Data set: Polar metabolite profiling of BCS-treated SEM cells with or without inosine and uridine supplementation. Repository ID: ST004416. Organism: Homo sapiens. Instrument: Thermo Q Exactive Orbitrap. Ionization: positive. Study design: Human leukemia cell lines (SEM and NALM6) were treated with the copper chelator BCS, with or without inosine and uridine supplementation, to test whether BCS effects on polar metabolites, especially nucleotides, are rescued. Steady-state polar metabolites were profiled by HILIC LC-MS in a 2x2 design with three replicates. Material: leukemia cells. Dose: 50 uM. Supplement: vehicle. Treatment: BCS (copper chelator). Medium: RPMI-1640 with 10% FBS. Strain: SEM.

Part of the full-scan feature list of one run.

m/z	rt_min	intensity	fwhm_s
706.081	16.25	7.3e4	88
119.086	16.27	2.0e5	12
256.983	16.29	4.8e4	145
712.504	16.33	5.4e4	10
766.775	16.36	5.9e4	15
261.121	16.38	6.3e4	128
617.696	16.40	4.8e4	12
706.367	16.42	5.7e4	22
311.944	16.48	4.1e4	88
164.103	16.54	1.0e5	61
119.086	16.62	1.9e5	16
365.105	16.62	7.9e4	122
224.979	16.66	5.5e4	164
375.937	16.68	6.2e4	129
274.994	16.68	4.4e4	134
163.071	16.74	5.5e5	31
351.937	16.82	8.2e4	116
180.894	16.82	6.9e4	203
322.910	16.89	5.6e4	191
452.880	16.89	4.5e4	125
156.077	16.99	7.2e5	22
119.086	16.99	2.0e5	11
374.903	16.99	1.1e5	94
273.960	17.07	4.3e4	112
119.086	17.19	1.7e5	5
712.220	17.19	6.2e4	10
